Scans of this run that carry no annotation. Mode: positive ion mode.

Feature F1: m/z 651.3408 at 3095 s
277.2750 8
295.3127 61
322.0112 30
595.4570 5
634.2684 100

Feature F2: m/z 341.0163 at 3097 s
324.9857 19
326.9660 1
341.0169 100

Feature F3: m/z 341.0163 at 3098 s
109.0601 8
123.1105 5
325.0363 100
326.0146 63
327.0773 5

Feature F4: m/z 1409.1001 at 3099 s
703.6498 69
704.6522 13
705.8000 13
706.6058 76
720.6318 9
886.7455 6
887.7856 8
888.9541 17
889.7001 100

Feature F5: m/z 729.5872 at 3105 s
184.0532 100
546.5483 7
669.6140 7
670.5449 65
711.7579 15

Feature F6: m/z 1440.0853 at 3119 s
706.6945 87
707.6173 97
708.5873 20
720.6700 12
721.6506 14
732.7591 95
733.6396 100
734.5833 24
746.6615 12
747.6494 16

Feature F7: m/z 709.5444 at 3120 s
184.0728 100
185.0763 40
186.0771 32
187.0806 4

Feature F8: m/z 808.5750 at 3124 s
184.0837 100
185.0113 15
227.1751 25
255.2044 23
283.2242 38

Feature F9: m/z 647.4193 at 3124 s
479.2334 7
535.2957 55
591.3583 100
647.4205 91

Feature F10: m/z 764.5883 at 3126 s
184.0846 11
579.6274 16
623.6089 100
706.6546 59

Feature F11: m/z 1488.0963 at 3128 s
706.5900 50
720.6083 8
732.5872 94
746.6099 14
756.5923 100
770.6603 14
782.6202 62
796.6332 8
939.6754 6
1429.0565 8

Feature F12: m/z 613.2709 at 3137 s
255.3047 15
283.3011 12
340.0397 10
557.3743 16
594.6437 11
596.0588 100

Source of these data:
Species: Homo sapiens
Instrument: LTQ Orbitrap Velos
Material: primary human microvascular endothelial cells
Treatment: mock infection
Method: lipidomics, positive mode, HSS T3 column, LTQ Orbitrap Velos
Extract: MPLEx chloroform phase (lipids)
Time: 0 h
Title: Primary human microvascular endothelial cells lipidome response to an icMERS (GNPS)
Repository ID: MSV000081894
